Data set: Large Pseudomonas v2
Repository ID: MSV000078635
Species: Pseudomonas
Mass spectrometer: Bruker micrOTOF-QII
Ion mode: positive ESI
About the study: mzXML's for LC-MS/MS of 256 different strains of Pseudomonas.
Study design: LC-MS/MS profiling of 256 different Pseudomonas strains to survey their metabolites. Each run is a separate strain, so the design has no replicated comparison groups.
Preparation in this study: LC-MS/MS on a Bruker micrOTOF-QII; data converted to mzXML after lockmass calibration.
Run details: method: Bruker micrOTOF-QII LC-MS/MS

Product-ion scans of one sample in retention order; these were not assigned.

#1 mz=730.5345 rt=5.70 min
184.0734 : 5% / 294.2803 : 5% / 339.2895 : 4% / 343.2004 : 4% / 361.2133 : 6% / 388.2467 : 8% / 477.3264 : 4% / 573.4833 : 3% / 575.5098 : 3% / 589.5176 : 100% / 590.5210 : 47% / 591.5270 : 19% / 727.4971 : 10% / 728.4905 : 10%

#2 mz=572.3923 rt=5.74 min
175.1100 : 1% / 202.1210 : 4% / 220.1337 : 1% / 230.1183 : 1% / 248.1277 : 7% / 249.1298 : 1% / 266.1400 : 5% / 267.1431 : 1% / 288.1183 : 2% / 289.1238 : 1% / 317.1728 : 2% / 348.1435 : 2% / 400.2437 : 8% / 401.2474 : 2% / 460.2672 : 9% / 461.2707 : 3% / 512.3682 : 10% / 513.3717 : 4% / 514.3718 : 1% / 569.4233 : 1% / 572.3921 : 100%

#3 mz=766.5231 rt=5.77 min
282.2775 : 12% / 283.1902 : 12% / 339.2549 : 11% / 354.2684 : 5% / 367.2831 : 28% / 368.2931 : 12% / 380.1824 : 5% / 381.2988 : 8% / 382.2980 : 10% / 393.2852 : 9% / 395.3123 : 6% / 409.3295 : 9% / 423.3477 : 26% / 424.3521 : 7% / 437.3529 : 9% / 451.3784 : 7% / 465.3922 : 10% / 466.4020 : 34% / 467.4060 : 18% / 495.4044 : 100% / 496.4057 : 23% / 497.4043 : 8% / 511.3979 : 35% / 512.4036 : 13% / 577.5154 : 11% / 578.5026 : 7% / 618.4098 : 13% / 619.4162 : 6% / 625.5091 : 11% / 626.4934 : 5% / 762.5118 : 6% / 763.4581 : 11% / 764.4704 : 14%

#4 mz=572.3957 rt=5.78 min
202.1214 : 4% / 220.1320 : 1% / 230.1159 : 1% / 248.1269 : 6% / 249.1299 : 1% / 266.1378 : 6% / 267.1410 : 1% / 288.1200 : 3% / 317.1723 : 2% / 348.1426 : 2% / 400.2438 : 8% / 401.2462 : 2% / 460.2653 : 10% / 461.2676 : 3% / 462.2743 : 1% / 512.3680 : 9% / 513.3727 : 3% / 572.3917 : 100%

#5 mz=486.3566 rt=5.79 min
262.1088 : 3% / 263.1078 : 1% / 374.2308 : 22% / 375.2314 : 6% / 486.3547 : 100%

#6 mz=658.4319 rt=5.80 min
228.1385 : 3% / 246.1512 : 8% / 274.1437 : 6% / 292.1559 : 10% / 310.1624 : 3% / 314.1451 : 3% / 374.1592 : 6% / 426.2596 : 11% / 486.2755 : 7% / 519.4398 : 12% / 538.3819 : 4% / 546.3051 : 6% / 547.3226 : 3% / 598.4054 : 9% / 599.4122 : 8% / 658.4261 : 100%

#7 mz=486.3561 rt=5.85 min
262.1061 : 4% / 374.2282 : 31% / 375.2318 : 5% / 486.3532 : 100%

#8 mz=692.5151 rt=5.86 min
239.2343 : 3% / 280.2681 : 3% / 282.2792 : 7% / 284.1501 : 2% / 313.2733 : 5% / 520.3201 : 5% / 547.4644 : 3% / 548.4749 : 5% / 549.4880 : 33% / 550.4871 : 10% / 551.5023 : 100% / 552.5055 : 38% / 553.5099 : 8% / 580.3452 : 3% / 610.4686 : 3% / 632.4487 : 14% / 633.4541 : 6% / 634.4548 : 2% / 689.5115 : 7% / 690.5125 : 5%

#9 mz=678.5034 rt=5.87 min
235.0955 : 3% / 268.2607 : 3% / 279.0878 : 8% / 282.2785 : 3% / 294.2819 : 3% / 299.2620 : 2% / 313.2708 : 3% / 338.3369 : 6% / 339.3415 : 3% / 505.2689 : 9% / 506.2727 : 2% / 535.4688 : 71% / 536.4736 : 34% / 537.4835 : 100% / 538.4908 : 38% / 539.4936 : 9% / 561.3430 : 2% / 565.2895 : 4% / 577.4634 : 2% / 617.4056 : 8% / 618.4089 : 6% / 675.4807 : 2%

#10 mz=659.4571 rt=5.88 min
223.1428 : 4% / 251.1447 : 2% / 252.1435 : 2% / 269.1517 : 6% / 274.1364 : 2% / 292.1535 : 2% / 305.1445 : 2% / 331.1938 : 2% / 333.1416 : 9% / 334.1287 : 6% / 335.2225 : 2% / 336.2141 : 1% / 353.2096 : 5% / 357.2459 : 5% / 375.1878 : 3% / 381.2721 : 3% / 382.2748 : 2% / 386.2306 : 3% / 417.2699 : 6% / 418.2586 : 2% / 443.3235 : 3% / 445.2652 : 2% / 446.2505 : 3% / 463.2854 : 2% / 465.3310 : 4% / 487.3076 : 6% / 488.3133 : 2% / 519.4307 : 3% / 520.4462 : 3% / 547.3311 : 8% / 548.3290 : 4% / 577.4565 : 8% / 578.4597 : 3% / 599.4367 : 20% / 600.4410 : 8% / 659.4574 : 100%

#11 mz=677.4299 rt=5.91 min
233.0783 : 4% / 239.0874 : 3% / 261.0739 : 5% / 268.2649 : 5% / 279.0838 : 9% / 280.0853 : 2% / 294.2800 : 3% / 297.0988 : 5% / 298.1004 : 2% / 313.1648 : 2% / 325.2690 : 2% / 335.1448 : 2% / 361.2220 : 3% / 449.2149 : 3% / 477.3199 : 3% / 505.2730 : 6% / 506.2710 : 3% / 507.2812 : 5% / 535.4694 : 56% / 536.4722 : 23% / 537.4850 : 80% / 538.4880 : 19% / 562.3338 : 3% / 565.2925 : 3% / 617.3978 : 14% / 618.4009 : 7% / 619.4177 : 3% / 621.3508 : 3% / 674.4587 : 14% / 675.4586 : 11% / 677.4213 : 100%

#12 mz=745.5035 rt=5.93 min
195.0012 : 8% / 249.1581 : 6% / 295.1633 : 10% / 379.2242 : 16% / 380.2266 : 7% / 491.3450 : 10% / 492.3455 : 8% / 529.3478 : 5% / 575.4984 : 17% / 576.4988 : 10% / 577.5160 : 5% / 600.5048 : 5% / 603.5259 : 52% / 604.5328 : 29% / 605.5398 : 15% / 606.5414 : 6% / 625.4545 : 10% / 663.4902 : 11% / 664.4894 : 6% / 685.4761 : 35% / 686.4798 : 15% / 742.5143 : 6% / 743.4914 : 8% / 745.4934 : 100%

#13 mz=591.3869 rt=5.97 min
193.0480 : 1% / 211.0615 : 1% / 213.0729 : 1% / 229.0750 : 1% / 285.1320 : 2% / 405.1822 : 1% / 419.2438 : 1% / 479.2590 : 9% / 480.2601 : 2% / 481.2719 : 2% / 531.3613 : 2% / 532.3705 : 1% / 533.3816 : 1% / 535.3317 : 1% / 536.3304 : 1% / 591.3862 : 100%

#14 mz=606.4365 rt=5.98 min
216.1357 : 4% / 258.1462 : 6% / 276.1606 : 36% / 277.1607 : 8% / 280.1540 : 4% / 304.1516 : 21% / 305.1567 : 4% / 322.1663 : 100% / 323.1697 : 15% / 388.2859 : 6% / 434.2899 : 32% / 435.2891 : 11% / 546.4114 : 14% / 547.4129 : 6% / 606.4363 : 18%

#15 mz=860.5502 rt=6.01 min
163.1125 : 6% / 267.1190 : 4% / 268.1699 : 4% / 309.1307 : 4% / 314.1739 : 9% / 332.1872 : 11% / 342.1723 : 5% / 360.1790 : 8% / 365.1908 : 7% / 378.1895 : 7% / 415.1741 : 89% / 416.1793 : 17% / 471.2374 : 84% / 472.2413 : 22% / 527.2991 : 77% / 528.3027 : 15% / 563.2282 : 26% / 564.2294 : 9% / 581.2360 : 15% / 582.2386 : 7% / 583.3654 : 10% / 619.2919 : 17% / 620.3017 : 5% / 637.3066 : 8% / 675.3524 : 11% / 676.3538 : 7% / 688.4049 : 5% / 731.4201 : 11% / 732.4202 : 6% / 738.4880 : 4% / 740.5126 : 7% / 798.5299 : 5% / 800.5224 : 16% / 801.5223 : 5% / 858.5327 : 20% / 860.5505 : 100%

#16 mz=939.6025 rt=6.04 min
301.1763 : 1% / 415.1777 : 3% / 416.1709 : 2% / 471.2481 : 1% / 472.2391 : 2% / 527.3027 : 2% / 528.2998 : 3% / 582.2300 : 1% / 638.3016 : 1% / 639.4247 : 1% / 640.4367 : 1% / 661.4065 : 2% / 662.4052 : 1% / 694.3788 : 1% / 937.5703 : 1% / 939.5955 : 100%

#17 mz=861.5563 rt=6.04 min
219.1734 : 5% / 268.1668 : 6% / 285.1089 : 7% / 286.1791 : 8% / 313.1578 : 7% / 314.1777 : 21% / 315.1767 : 5% / 321.1342 : 8% / 332.1889 : 15% / 342.1718 : 12% / 354.1552 : 8% / 360.1830 : 13% / 361.1830 : 5% / 378.1862 : 19% / 415.1726 : 53% / 416.1808 : 10% / 471.2362 : 38% / 472.2368 : 13% / 527.3039 : 34% / 528.3030 : 12% / 563.2271 : 10% / 564.2191 : 6% / 581.2413 : 14% / 619.2888 : 12% / 628.3735 : 11% / 675.3542 : 13% / 680.4920 : 6% / 688.4052 : 8% / 740.5129 : 16% / 741.5061 : 7% / 798.5013 : 6% / 800.5205 : 27% / 801.5303 : 14% / 858.5312 : 28% / 859.5403 : 31% / 861.5520 : 100%

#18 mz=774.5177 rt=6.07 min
195.0023 : 3% / 242.1550 : 4% / 243.1406 : 2% / 249.1098 : 2% / 260.1636 : 4% / 261.1568 : 2% / 270.1487 : 5% / 277.1106 : 3% / 288.1597 : 8% / 289.1590 : 2% / 295.1179 : 5% / 304.1515 : 2% / 306.1729 : 5% / 316.1541 : 4% / 334.1655 : 8% / 335.1680 : 3% / 351.1828 : 1% / 352.1775 : 2% / 353.1734 : 1% / 430.2162 : 3% / 490.2373 : 3% / 542.3420 : 10% / 543.3467 : 2% / 577.5218 : 1% / 600.3569 : 2% / 602.3627 : 8% / 603.3649 : 3% / 654.4683 : 9% / 655.4741 : 3% / 662.3851 : 2% / 712.4782 : 4% / 713.4808 : 2% / 714.4921 : 13% / 715.4910 : 7% / 772.4966 : 20% / 774.5125 : 100%

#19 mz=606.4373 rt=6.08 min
322.1600 : 99% / 323.1631 : 47% / 433.2574 : 46% / 434.2918 : 52% / 493.2747 : 100% / 494.2712 : 52%

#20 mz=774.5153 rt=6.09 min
242.1535 : 4% / 259.0967 : 2% / 260.1633 : 3% / 270.1482 : 5% / 277.1087 : 3% / 288.1592 : 10% / 289.1601 : 2% / 295.1165 : 5% / 298.1400 : 2% / 305.1694 : 2% / 306.1727 : 5% / 316.1540 : 5% / 334.1656 : 12% / 335.1656 : 3% / 352.1749 : 3% / 353.1798 : 2% / 362.2328 : 2% / 430.2193 : 4% / 486.2815 : 2% / 542.3444 : 7% / 543.3474 : 4% / 602.3629 : 8% / 603.3672 : 3% / 654.4690 : 7% / 655.4791 : 3% / 662.3849 : 2% / 712.4789 : 3% / 713.4742 : 3% / 714.4927 : 21% / 715.4955 : 8% / 716.5016 : 3% / 717.4730 : 2% / 770.5390 : 3% / 771.5233 : 4% / 772.5034 : 17% / 774.5134 : 100%

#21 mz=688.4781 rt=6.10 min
187.0738 : 4% / 205.0840 : 7% / 223.0965 : 3% / 233.0814 : 8% / 244.1324 : 5% / 251.0915 : 32% / 252.0935 : 3% / 262.1436 : 3% / 269.1027 : 28% / 290.1372 : 4% / 305.1694 : 3% / 308.1481 : 7% / 325.1649 : 8% / 347.1453 : 3% / 404.2030 : 6% / 459.2685 : 7% / 460.2684 : 4% / 516.3284 : 15% / 517.3339 : 5% / 519.2909 : 8% / 520.2915 : 2% / 547.4673 : 4% / 548.4744 : 2% / 549.4877 : 8% / 551.5007 : 9% / 571.3936 : 5% / 572.3944 : 2% / 574.3326 : 3% / 576.3506 : 4% / 579.3120 : 4% / 628.4542 : 18% / 629.4562 : 7% / 631.4188 : 18% / 632.4261 : 5% / 686.4590 : 22% / 688.4748 : 100%

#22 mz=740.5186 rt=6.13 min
164.0066 : 4% / 195.0011 : 4% / 238.1190 : 3% / 269.1760 : 5% / 278.1112 : 4% / 311.2213 : 3% / 313.2724 : 7% / 352.1495 : 8% / 354.2778 : 4% / 367.2806 : 6% / 395.3098 : 8% / 396.3190 : 3% / 423.3482 : 4% / 438.3629 : 5% / 439.3721 : 3% / 467.3697 : 100% / 468.3735 : 30% / 469.3824 : 8% / 483.3647 : 9% / 577.5211 : 11% / 578.5250 : 6% / 590.3800 : 28% / 591.3860 : 7% / 597.4741 : 4% / 599.5003 : 12% / 600.5054 : 4% / 603.5314 : 7% / 608.3804 : 4% / 697.4734 : 21% / 698.4778 : 8% / 740.5212 : 17%

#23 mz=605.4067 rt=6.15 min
161.0567 : 1% / 179.0685 : 1% / 189.0547 : 1% / 207.0646 : 2% / 225.0755 : 7% / 226.0794 : 1% / 281.1373 : 1% / 299.1479 : 1% / 321.1303 : 2% / 377.1940 : 1% / 381.1506 : 1% / 433.2563 : 6% / 434.2561 : 2% / 489.3155 : 1% / 490.3157 : 1% / 493.2762 : 5% / 494.2809 : 2% / 545.3801 : 12% / 546.3851 : 5% / 547.3871 : 1% / 602.4393 : 3% / 603.4410 : 2% / 605.4050 : 100%

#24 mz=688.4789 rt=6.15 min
205.0865 : 3% / 233.0793 : 5% / 244.1280 : 1% / 248.1233 : 2% / 251.0914 : 19% / 252.0963 : 2% / 262.1467 : 4% / 269.1035 : 3% / 280.1555 : 1% / 290.1375 : 4% / 306.1306 : 2% / 307.1480 : 1% / 308.1472 : 7% / 325.1653 : 4% / 404.2047 : 3% / 433.2502 : 2% / 514.3149 : 4% / 516.3262 : 10% / 517.3232 : 3% / 519.2911 : 3% / 547.4662 : 4% / 548.4717 : 3% / 549.4875 : 6% / 550.4871 : 2% / 551.5023 : 8% / 572.3836 : 1% / 576.3525 : 6% / 577.3548 : 2% / 626.4393 : 3% / 628.4536 : 13% / 629.4595 : 9% / 630.4614 : 2% / 631.4227 : 3% / 632.4239 : 2% / 686.4590 : 19% / 688.4746 : 100%

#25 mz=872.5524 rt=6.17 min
280.1682 : 5% / 281.1718 : 2% / 298.1808 : 3% / 308.1638 : 4% / 309.1643 : 3% / 317.1731 : 3% / 326.1778 : 13% / 327.1742 : 3% / 328.1707 : 2% / 344.1867 : 12% / 345.1848 : 6% / 354.1644 : 7% / 372.1808 : 17% / 373.1827 : 3% / 390.1904 : 9% / 391.1946 : 3% / 405.2418 : 2% / 465.2667 : 2% / 581.3608 : 2% / 605.3988 : 2% / 619.4213 : 2% / 640.3791 : 7% / 641.3834 : 3% / 692.4849 : 3% / 693.4810 : 2% / 696.4460 : 2% / 700.4088 : 3% / 752.5105 : 5% / 753.5161 : 4% / 760.4240 : 3% / 791.5744 : 3% / 812.5272 : 11% / 813.5462 : 13% / 814.5549 : 5% / 869.5942 : 2% / 872.5495 : 100%

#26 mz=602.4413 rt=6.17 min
151.0712 : 2% / 161.0586 : 4% / 179.0682 : 7% / 189.0527 : 4% / 190.0565 : 1% / 197.0790 : 2% / 207.0641 : 18% / 225.0754 : 46% / 226.0800 : 3% / 243.0876 : 2% / 263.1303 : 1% / 281.1384 : 6% / 299.1491 : 6% / 321.1312 : 6% / 376.1724 : 3% / 377.1821 : 2% / 378.1862 : 4% / 379.1941 : 1% / 381.1531 : 1% / 411.2704 : 1% / 416.2347 : 1% / 432.2479 : 2% / 433.2530 : 23% / 434.2571 : 4% / 488.2953 : 5% / 489.3129 : 3% / 490.3130 : 15% / 491.3122 : 4% / 492.3131 : 1% / 493.2749 : 15% / 494.2782 : 2% / 545.3802 : 39% / 546.3797 : 7% / 547.3978 : 1% / 600.4232 : 27% / 602.4389 : 100%

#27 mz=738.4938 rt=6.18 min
282.2817 : 4% / 296.1245 : 5% / 311.2200 : 4% / 313.2687 : 9% / 352.1504 : 8% / 354.2735 : 5% / 355.2765 : 6% / 367.2813 : 10% / 381.2995 : 3% / 395.3098 : 9% / 415.2148 : 3% / 438.3650 : 10% / 439.3691 : 4% / 467.3705 : 100% / 468.3738 : 32% / 469.3768 : 6% / 483.3631 : 7% / 563.5024 : 6% / 564.5096 : 5% / 577.5132 : 12% / 590.3791 : 24% / 591.3742 : 7% / 599.4962 : 9% / 697.4755 : 11% / 735.5020 : 5% / 736.4871 : 5%

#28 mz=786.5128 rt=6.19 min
254.1541 : 3% / 255.1484 : 1% / 272.1646 : 3% / 273.1558 : 1% / 282.1487 : 4% / 283.1559 : 1% / 284.1663 : 1% / 300.1591 : 7% / 301.1583 : 2% / 310.1401 : 1% / 318.1691 : 6% / 319.1654 : 1% / 328.1540 : 4% / 329.1566 : 1% / 346.1646 : 13% / 347.1678 : 3% / 364.1780 : 2% / 420.2380 : 1% / 442.2164 : 2% / 502.2439 : 1% / 531.2993 : 1% / 554.3432 : 7% / 555.3444 : 1% / 614.3622 : 6% / 615.3699 : 3% / 616.3680 : 1% / 666.4689 : 6% / 667.4722 : 2% / 674.3820 : 2% / 675.3888 : 2% / 705.5422 : 1% / 726.4931 : 9% / 727.5014 : 7% / 728.5090 : 3% / 783.5390 : 1% / 786.5141 : 100%

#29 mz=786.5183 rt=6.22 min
254.1548 : 3% / 255.1405 : 1% / 272.1640 : 3% / 273.1548 : 2% / 282.1495 : 5% / 291.1643 : 1% / 300.1586 : 11% / 301.1566 : 2% / 310.1430 : 1% / 318.1712 : 5% / 319.1717 : 2% / 328.1548 : 4% / 329.1624 : 1% / 346.1645 : 13% / 347.1663 : 2% / 348.1619 : 1% / 364.1758 : 2% / 442.2167 : 2% / 471.2769 : 1% / 502.2375 : 2% / 554.3448 : 5% / 555.3438 : 3% / 611.4037 : 1% / 614.3622 : 6% / 615.3756 : 3% / 666.4687 : 4% / 667.4731 : 2% / 668.4857 : 1% / 670.4303 : 1% / 674.3872 : 2% / 675.4038 : 1% / 705.5449 : 1% / 726.4897 : 11% / 727.5005 : 7% / 728.5177 : 2% / 786.5145 : 100%

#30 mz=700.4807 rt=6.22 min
228.1381 : 1% / 246.1468 : 2% / 247.1449 : 1% / 256.1345 : 6% / 257.1364 : 1% / 274.1464 : 5% / 275.1465 : 1% / 284.1280 : 1% / 292.1558 : 3% / 294.2753 : 1% / 302.1390 : 3% / 317.1721 : 1% / 320.1493 : 11% / 321.1522 : 3% / 322.1593 : 1% / 360.1443 : 1% / 416.2041 : 7% / 417.2054 : 2% / 445.2547 : 1% / 472.2653 : 1% / 476.2256 : 1% / 528.3271 : 14% / 529.3337 : 5% / 530.3326 : 1% / 561.4865 : 6% / 562.4926 : 2% / 563.5068 : 1% / 584.3870 : 1% / 585.3911 : 1% / 588.3503 : 4% / 589.3600 : 2% / 640.4550 : 11% / 641.4584 : 4% / 642.4589 : 1% / 697.5132 : 1% / 700.4768 : 100%

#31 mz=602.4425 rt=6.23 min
179.0697 : 2% / 207.0631 : 1% / 225.0750 : 5% / 281.1401 : 3% / 376.1772 : 2% / 378.1822 : 3% / 433.2592 : 4% / 434.2474 : 2% / 488.2938 : 5% / 490.3141 : 15% / 491.3112 : 4% / 493.2747 : 8% / 545.3807 : 7% / 600.4210 : 16% / 602.4387 : 100%

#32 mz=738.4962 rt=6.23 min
239.2408 : 5% / 278.1117 : 6% / 296.1283 : 5% / 311.2233 : 5% / 313.2717 : 14% / 320.1490 : 15% / 352.1504 : 6% / 354.2727 : 6% / 355.2829 : 4% / 367.2826 : 7% / 368.2868 : 3% / 395.3170 : 5% / 423.3438 : 3% / 438.3716 : 7% / 439.3762 : 4% / 467.3720 : 100% / 468.3746 : 24% / 469.3787 : 8% / 483.3719 : 5% / 563.4998 : 12% / 564.5046 : 7% / 568.2667 : 4% / 577.5187 : 10% / 578.5139 : 4% / 590.3852 : 25% / 591.3840 : 9% / 597.4736 : 4% / 599.5001 : 10% / 697.4724 : 12% / 698.4913 : 5% / 734.4915 : 13% / 735.4984 : 12% / 736.5008 : 11%

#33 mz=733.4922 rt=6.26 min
279.0869 : 4% / 320.1464 : 4% / 337.0787 : 3% / 449.2168 : 9% / 467.3741 : 14% / 509.2279 : 3% / 561.3375 : 23% / 562.3350 : 7% / 563.4985 : 9% / 589.5193 : 6% / 590.5181 : 4% / 591.5231 : 6% / 621.3580 : 5% / 673.4642 : 12% / 674.4680 : 6% / 730.5271 : 9% / 731.5332 : 7% / 733.4868 : 100%

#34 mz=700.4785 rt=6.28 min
188.0676 : 1% / 216.0996 : 1% / 228.1404 : 1% / 229.1341 : 1% / 246.1484 : 2% / 256.1353 : 3% / 257.1338 : 1% / 274.1434 : 4% / 275.1431 : 1% / 284.1252 : 1% / 292.1530 : 1% / 302.1379 : 2% / 320.1505 : 6% / 321.1542 : 2% / 376.1815 : 1% / 416.2042 : 4% / 417.2098 : 2% / 445.2531 : 2% / 459.3214 : 1% / 472.2682 : 1% / 476.2269 : 2% / 477.2428 : 1% / 501.3197 : 1% / 528.3310 : 10% / 529.3315 : 5% / 561.4857 : 7% / 562.4885 : 2% / 563.5060 : 1% / 584.3893 : 1% / 588.3525 : 5% / 589.3585 : 3% / 590.3693 : 1% / 640.4548 : 11% / 641.4583 : 6% / 642.4660 : 2% / 700.4778 : 100%

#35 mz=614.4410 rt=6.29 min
372.1829 : 1% / 390.1889 : 7% / 391.1915 : 1% / 446.2518 : 1% / 502.3138 : 15% / 503.3173 : 4% / 504.3252 : 1% / 558.3771 : 1% / 559.3796 : 1% / 614.4401 : 100%

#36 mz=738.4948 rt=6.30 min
164.0080 : 5% / 278.1154 : 6% / 313.2722 : 8% / 367.2842 : 5% / 438.3697 : 6% / 467.3715 : 100% / 468.3763 : 26% / 483.3705 : 6% / 549.4855 : 5% / 562.3402 : 6% / 563.3461 : 8% / 563.5020 : 12% / 577.5217 : 7% / 590.3781 : 21% / 591.3868 : 8% / 599.5055 : 13% / 697.4761 : 13% / 734.4873 : 13% / 735.4974 : 25% / 736.4938 : 11%

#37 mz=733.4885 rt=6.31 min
279.0901 : 4% / 449.2146 : 8% / 467.3744 : 7% / 509.2296 : 5% / 561.3369 : 16% / 562.3403 : 9% / 563.5010 : 4% / 589.5148 : 4% / 621.3577 : 6% / 622.3679 : 3% / 673.4654 : 13% / 674.4670 : 7% / 730.5207 : 7% / 731.5388 : 5% / 733.4871 : 100%

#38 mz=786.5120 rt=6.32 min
282.1509 : 18% / 300.1608 : 26% / 301.1540 : 15% / 305.1552 : 16% / 346.1661 : 70% / 485.3253 : 11% / 531.3729 : 12% / 615.3969 : 17% / 705.5445 : 24% / 726.4861 : 12% / 727.5239 : 40% / 728.5308 : 14% / 786.5142 : 100%

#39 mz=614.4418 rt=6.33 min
316.1146 : 1% / 372.1848 : 1% / 390.1912 : 6% / 391.1901 : 2% / 446.2495 : 1% / 502.3115 : 19% / 503.3120 : 7% / 504.3181 : 2% / 614.4360 : 100%

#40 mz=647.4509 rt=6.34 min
423.2002 : 5% / 424.1968 : 2% / 517.3141 : 3% / 535.3234 : 14% / 536.3221 : 4% / 537.3370 : 2% / 647.4479 : 100%
